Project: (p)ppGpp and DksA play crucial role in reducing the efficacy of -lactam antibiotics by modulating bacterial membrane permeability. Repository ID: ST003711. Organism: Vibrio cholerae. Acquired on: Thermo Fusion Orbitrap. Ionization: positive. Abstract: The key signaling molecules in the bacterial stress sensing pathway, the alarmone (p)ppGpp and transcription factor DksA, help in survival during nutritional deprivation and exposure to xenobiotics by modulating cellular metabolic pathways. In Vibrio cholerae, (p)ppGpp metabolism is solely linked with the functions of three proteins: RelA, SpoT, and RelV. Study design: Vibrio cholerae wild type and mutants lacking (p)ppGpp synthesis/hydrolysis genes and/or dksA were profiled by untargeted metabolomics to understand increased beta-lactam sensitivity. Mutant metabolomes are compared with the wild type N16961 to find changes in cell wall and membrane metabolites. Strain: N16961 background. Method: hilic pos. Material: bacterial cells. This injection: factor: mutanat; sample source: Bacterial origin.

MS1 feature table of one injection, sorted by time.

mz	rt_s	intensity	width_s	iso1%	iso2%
380.767	300	1.0e4	18	-	-
440.723	300	9.4e3	16	-	-
146.118	300	7.8e3	12	-	-
553.369	300	6.1e3	32	-	-
234.900	300	6.0e3	12	-	-
549.845	300	4.6e3	14	-	-
203.139	302	2.0e4	7	-	-
456.697	302	6.9e3	19	-	-
226.159	302	4.3e3	16	-	-
247.094	304	4.1e4	122	13	-
297.217	304	1.3e4	73	-	-
797.746	304	7.1e3	25	-	-
356.352	304	4.4e3	50	-	-
773.858	306	2.8e4	12	-	-
775.855	306	2.8e4	12	-	-
796.785	306	2.7e4	14	-	-
756.923	306	2.6e4	12	-	-
798.782	306	2.3e4	14	-	-
815.717	306	2.1e4	14	-	-
819.711	306	2.1e4	25	-	-
838.643	306	1.8e4	25	-	-
801.740	306	1.7e4	12	-	-
779.849	306	1.5e4	18	-	-
845.596	306	1.4e4	30	-	-
843.599	306	1.4e4	25	-	-
800.779	306	1.4e4	27	-	-
861.570	306	1.3e4	25	-	-
840.640	306	1.3e4	30	-	-
117.139	306	1.3e4	103	-	-
824.667	306	1.3e4	28	-	-
398.644	306	1.2e4	53	-	-
799.743	306	1.2e4	14	-	-
778.813	306	1.1e4	11	-	-
805.734	306	1.0e4	18	-	-
823.706	306	8.8e3	12	-	-
781.847	306	8.6e3	11	-	-
175.002	306	8.4e3	11	-	-
759.881	306	8.1e3	16	-	-
761.878	306	7.9e3	9	-	-
314.207	306	7.4e3	7	-	-
844.635	306	7.3e3	11	-	-
784.805	306	7.2e3	23	-	-
178.123	306	4.9e3	43	-	-
817.714	307	2.4e4	25	-	-
794.788	307	2.1e4	18	-	-
842.638	307	1.4e4	14	-	-
859.573	307	1.4e4	28	-	-
268.104	307	1.3e4	11	-	-
841.602	307	1.2e4	25	-	-
782.808	307	1.1e4	16	-	-
826.664	307	1.0e4	16	-	-
792.790	307	9.9e3	25	-	-
866.525	307	9.7e3	30	-	-
757.884	307	7.8e3	11	-	-
122.097	307	6.9e3	11	-	-
904.390	307	6.3e3	21	-	-
370.661	307	5.6e3	45	-	-
806.695	307	5.4e3	12	-	-
855.578	307	5.4e3	18	-	-
865.564	307	5.1e3	14	-	-
306.740	307	4.7e3	11	-	-
302.196	309	2.6e4	12	-	-
115.087	309	1.6e4	9	-	-
316.309	309	1.4e4	7	-	-
803.737	309	1.3e4	18	-	-
378.675	309	1.2e4	55	-	-
836.646	309	1.2e4	30	-	-
780.811	309	1.2e4	12	-	-
771.861	309	1.1e4	18	-	-
857.576	309	1.1e4	27	-	-
238.173	309	1.0e4	7	-	-
847.593	309	1.0e4	21	-	-
820.672	309	9.6e3	28	-	-
887.455	309	8.8e3	27	-	-
906.387	309	8.0e3	36	-	-
694.374	309	7.8e3	50	-	-
868.523	309	7.7e3	25	-	-
100.112	309	7.7e3	128	-	-
504.549	309	6.5e3	23	-	-
850.552	309	6.3e3	25	-	-
474.574	309	6.1e3	25	-	-
827.625	309	5.7e3	23	-	-
104.071	309	4.2e3	9	-	-
137.046	311	5.6e4	12	-	-
754.926	311	3.0e4	12	-	-
733.996	311	2.9e4	12	-	-
777.852	311	2.7e4	12	-	-
735.993	311	2.6e4	16	-	-
732.000	311	2.6e4	16	-	-
752.929	311	2.6e4	12	-	-
544.512	311	1.6e4	52	-	-
737.991	311	1.6e4	7	-	-
822.669	311	1.4e4	27	-	-
300.192	311	1.4e4	18	-	-
488.551	311	1.3e4	52	-	-
156.984	311	1.2e4	50	-	-
528.538	311	1.2e4	48	-	-
730.002	311	1.0e4	14	-	-
225.196	311	1.0e4	177	-	-
880.502	311	9.8e3	25	-	-
863.567	311	9.6e3	28	-	-
878.505	311	8.8e3	30	-	-
616.447	311	8.2e3	55	-	-
883.460	311	7.8e3	23	-	-
834.649	311	7.8e3	27	-	-
109.076	311	7.6e3	202	-	-
910.381	311	7.2e3	25	-	-
901.431	311	6.5e3	28	-	-
929.314	311	6.4e3	25	-	-
520.524	311	6.2e3	39	-	-
849.590	311	6.2e3	21	-	-
925.319	311	6.1e3	23	-	-
167.118	311	5.7e3	9	-	-
870.519	311	5.5e3	11	-	-
890.413	311	5.3e3	28	-	-
427.378	311	5.1e3	99	-	-
394.347	311	4.9e3	68	-	-
860.534	311	4.7e3	20	-	-
266.753	311	4.5e3	9	-	-
990.104	311	4.2e3	21	-	-
219.134	313	1.6e4	20	-	-
141.102	313	1.6e4	7	-	-
144.102	313	1.5e4	11	-	-
116.891	313	1.5e4	64	-	-
452.608	313	1.2e4	53	-	-
166.107	313	1.2e4	12	-	-
298.726	313	1.2e4	34	-	-
506.547	313	9.0e3	39	-	-
862.531	313	8.6e3	30	-	-
908.384	313	7.2e3	25	-	-
604.468	313	7.1e3	53	-	-
884.497	313	6.8e3	27	-	-
450.611	313	6.0e3	48	-	-
433.242	313	5.4e3	34	-	-
360.213	315	2.4e4	21	-	-
156.042	315	2.2e4	9	-	-
159.113	315	2.0e4	11	-	-
414.618	315	1.4e4	52	-	-
454.605	315	1.3e4	43	-	-
692.377	315	9.5e3	53	-	-
530.535	315	7.7e3	55	-	-
345.739	315	6.9e3	45	-	-
432.614	315	6.8e3	46	-	-
584.473	315	5.5e3	34	-	-
596.454	315	5.2e3	37	-	-
892.410	315	5.1e3	23	-	-
950.243	315	5.0e3	18	-	-
656.409	315	5.0e3	21	-	-
974.131	315	4.8e3	25	-	-
113.107	316	4.8e4	9	-	-
486.553	316	2.2e4	53	-	-
322.714	316	2.0e4	57	-	-
176.139	316	1.9e4	11	-	-
260.161	316	1.7e4	11	-	-
472.576	316	1.5e4	55	-	-
558.489	316	1.1e4	53	-	-
602.471	316	9.3e3	28	-	-
304.743	316	8.3e3	66	-	-
255.170	316	7.2e3	7	-	-
636.416	316	6.7e3	48	-	-
676.403	316	6.3e3	48	-	-
690.380	316	6.2e3	39	-	-
356.685	316	5.8e3	45	-	-
710.348	316	4.8e3	32	-	-
871.481	316	4.7e3	23	-	-
364.342	316	4.6e3	28	-	-
412.621	318	2.2e4	62	-	-
133.032	318	2.2e4	12	-	-
453.167	318	1.3e4	23	-	-
102.037	318	1.2e4	12	-	-
116.053	318	9.6e3	107	-	-
192.175	318	8.1e3	71	-	-
548.506	318	6.9e3	41	-	-
300.723	318	6.8e3	27	-	-
302.746	318	6.7e3	55	-	-
450.586	318	5.9e3	41	-	-
184.181	318	4.6e3	43	-	-
436.254	318	4.5e3	25	-	-
416.616	318	4.4e3	30	-	-
479.187	320	3.1e4	7	-	-
396.647	320	2.4e4	55	-	-
392.652	320	2.0e4	53	-	-
148.043	320	2.0e4	12	-	-
517.143	320	1.3e4	14	-	-
222.796	320	1.3e4	27	-	-
189.890	320	1.1e4	55	-	-
372.658	320	1.0e4	39	-	-
869.483	320	7.8e3	23	-	-
899.435	320	7.3e3	23	-	-
524.518	320	5.2e3	23	-	-
708.351	320	5.1e3	25	-	-
992.101	320	5.0e3	28	-	-
652.414	320	4.6e3	16	-	-
560.486	322	1.3e4	55	-	-
882.499	322	8.9e3	25	-	-
207.080	322	8.0e3	7	-	-
448.588	322	7.4e3	48	-	-
188.128	322	6.8e3	12	-	-
104.053	322	6.6e3	11	-	-
172.851	322	6.0e3	57	-	-
889.452	322	6.0e3	21	-	-
282.752	322	5.7e3	39	-	-
696.371	322	5.6e3	48	-	-
924.358	322	5.3e3	20	-	-
839.604	322	4.5e3	18	-	-
556.491	322	4.4e3	45	-	-
672.383	322	4.1e3	14	-	-
198.087	323	2.7e4	16	-	-
162.076	323	2.0e4	12	-	-
232.902	323	1.5e4	9	-	-
408.626	323	1.4e4	55	-	-
194.946	323	1.4e4	9	-	-
415.212	323	1.2e4	32	-	-
864.528	323	1.2e4	27	-	-
886.524	323	1.0e4	11	-	-
446.591	323	8.9e3	23	-	-
580.479	323	8.1e3	28	-	-
452.322	323	7.7e3	211	-	-
456.603	323	7.5e3	41	-	-
522.521	323	7.4e3	48	-	-
903.429	323	7.0e3	25	-	-
382.764	323	7.0e3	11	-	-
366.790	323	5.8e3	7	-	-
582.476	323	5.5e3	21	-	-
905.426	323	5.4e3	20	-	-
934.269	323	5.3e3	18	-	-
670.386	323	4.5e3	21	-	-
263.249	323	4.4e3	14	-	-
208.144	325	3.5e4	7	-	-
473.265	325	2.8e4	23	32	-
432.238	325	1.9e4	44	-	-
306.834	325	1.5e4	11	-	-
268.878	325	1.1e4	9	-	-
466.585	325	1.1e4	36	-	-
324.711	325	7.7e3	57	-	-
430.617	325	7.4e3	21	-	-
374.656	325	6.8e3	48	-	-
100.076	325	6.6e3	123	-	-
495.601	325	6.0e3	45	-	-
394.649	327	3.0e4	55	-	-
380.673	327	1.1e4	52	-	-
634.418	327	9.6e3	39	-	-
376.678	327	7.0e3	52	-	-
246.145	327	6.9e3	11	-	-
632.421	327	6.6e3	46	-	-
189.123	327	6.2e3	9	-	-
564.481	327	5.3e3	50	-	-
365.707	327	5.0e3	57	-	-
976.128	327	4.8e3	27	-	-
269.161	327	4.3e3	14	-	-
638.413	327	4.2e3	18	-	-
277.062	329	4.5e4	9	-	-
72.081	329	3.5e4	7	-	-
138.055	329	1.9e4	9	-	-
315.018	329	1.8e4	9	-	-
546.509	329	1.3e4	52	-	-
296.729	329	7.7e3	55	-	-
79.990	329	7.5e3	154	-	-
622.439	329	6.9e3	30	-	-
388.950	329	6.8e3	14	-	-
600.473	329	6.1e3	46	-	-
540.517	329	5.8e3	53	-	-
148.097	331	3.0e4	11	-	-
286.176	331	1.4e4	18	-	-
148.061	331	1.1e4	13	-	-
665.318	331	7.2e3	11	-	-
306.740	331	6.4e3	30	-	-
553.369	331	5.3e3	25	-	-
604.723	331	5.2e3	11	-	-
266.753	331	4.9e3	20	-	-
115.050	331	4.1e3	36	-	-
193.998	332	1.5e4	9	-	-
267.218	332	1.4e4	9	-	-
252.189	332	1.2e4	293	-	-
380.928	332	1.2e4	13	-	-
331.198	332	9.7e3	14	-	-
119.016	332	9.4e3	11	-	-
546.765	332	9.3e3	11	-	-
454.861	332	8.3e3	13	-	-
456.858	332	8.1e3	14	-	-
324.968	332	7.3e3	11	-	-
678.400	332	6.8e3	16	-	-
701.410	332	5.8e3	29	-	-
511.575	332	5.2e3	43	-	-
129.102	334	5.5e4	9	-	-
215.139	334	3.6e4	11	-	-
593.366	334	1.2e4	13	-	-
470.835	334	1.1e4	13	-	-
526.540	334	1.1e4	48	-	-
268.166	334	1.0e4	9	-	-
620.442	334	1.0e4	53	-	-
143.995	334	7.2e3	37	-	-
200.997	334	6.1e3	27	-	-
421.668	334	5.6e3	55	-	-
474.574	334	5.1e3	32	-	-
571.531	334	4.8e3	9	-	-
371.256	334	4.7e3	32	-	-
439.640	334	4.4e3	13	-	-
569.533	334	4.4e3	13	-	-
423.666	334	4.1e3	11	-	-
346.197	336	5.5e4	14	22	-
272.247	336	3.9e4	7	25	-
244.166	336	2.0e4	11	-	-
165.055	336	1.9e4	7	-	-
205.118	336	1.9e4	9	-	-
136.076	336	1.7e4	11	-	-
199.108	336	1.0e4	9	-	-
203.081	336	9.2e3	202	-	-
203.022	336	9.1e3	7	-	-
271.806	336	6.3e3	30	-	-
148.039	336	6.2e3	9	-	-
188.176	336	4.6e3	21	-	-
285.014	338	5.2e4	14	9	-
322.970	338	4.7e4	14	-	-
396.902	338	1.9e4	14	-	-
472.832	338	1.2e4	13	-	-
384.153	338	1.2e4	11	-	-
542.514	338	1.2e4	52	-	-
269.040	338	1.2e4	13	-	-
398.900	338	1.1e4	13	-	-
130.086	338	1.0e4	18	-	-
213.207	338	1.0e4	37	-	-
224.793	338	8.6e3	50	-	-
422.109	338	6.5e3	9	-	-
183.062	338	6.1e3	45	-	-
302.751	338	5.3e3	28	-	-
606.721	338	4.6e3	11	-	-
145.097	338	4.5e3	16	-	-
417.234	338	4.1e3	11	-	-
175.144	340	2.6e4	7	-	-
70.065	340	2.4e4	9	-	-
306.996	340	1.7e4	13	-	-
191.982	340	1.5e4	7	-	-
118.123	340	8.1e3	64	-	-
220.154	340	7.4e3	7	-	-
497.598	340	6.8e3	43	-	-
320.773	340	5.6e3	23	-	-
620.697	340	4.8e3	11	-	-
176.023	340	4.4e3	23	-	-
177.007	340	4.4e3	23	-	-
98.975	341	1.8e4	43	-	-
175.163	341	1.7e4	57	-	-
236.915	341	1.6e4	34	-	-
142.035	341	1.4e4	52	-	-
204.159	341	1.3e4	11	-	-
222.941	341	1.3e4	21	-	-
174.149	341	1.1e4	9	-	-
213.934	341	1.0e4	23	-	-
124.024	341	9.6e3	39	-	-
142.086	341	9.5e3	7	-	-
316.187	341	8.9e3	7	-	-
127.098	341	8.5e3	36	-	-
334.829	341	8.0e3	27	-	-
332.894	341	7.7e3	32	-	-
268.831	341	6.0e3	20	-	-
322.770	341	5.6e3	39	-	-
296.928	341	5.5e3	20	-	-
318.855	341	5.3e3	14	-	-
292.886	341	5.2e3	7	-	-
336.827	341	4.5e3	14	-	-
262.972	343	2.5e4	11	-	-
228.171	343	2.0e4	7	-	-
122.925	343	1.6e4	71	-	-
127.050	343	1.5e4	11	-	-
246.998	343	1.2e4	11	-	-
358.886	343	8.7e3	11	-	-
246.841	343	6.7e3	45	-	-
260.897	343	6.6e3	20	-	-
206.967	343	6.2e3	16	-	-
284.053	343	5.8e3	11	-	-
524.723	343	5.7e3	9	-	-
131.082	343	5.7e3	32	-	-
301.133	343	5.7e3	7	-	-
344.818	343	5.5e3	21	-	-
392.907	343	5.3e3	12	-	-
396.703	343	4.8e3	16	-	-
186.149	343	4.4e3	7	-	-
165.051	345	4.9e4	53	15	16
196.952	345	3.6e4	30	-	-
294.929	345	3.0e4	34	-	-
300.928	345	1.8e4	11	-	-
253.202	345	1.7e4	7	-	-
374.860	345	1.5e4	11	-	-
146.165	345	1.4e4	37	-	-
278.956	345	1.4e4	23	-	-
199.039	345	1.2e4	48	-	-
175.108	345	8.4e3	11	-	-
220.902	345	8.2e3	30	-	-
448.793	345	7.5e3	9	-	-
301.026	345	7.1e3	7	-	-
203.184	345	6.9e3	18	-	-
508.749	345	6.9e3	7	-	-
96.928	345	6.5e3	30	-	-
99.081	345	6.1e3	46	-	-
185.021	345	5.5e3	39	-	-
97.991	345	4.2e3	27	-	-
263.070	347	5.4e4	9	-	-
218.943	347	3.9e4	36	-	-
120.966	347	2.2e4	32	-	-
206.048	347	1.6e4	9	-	-
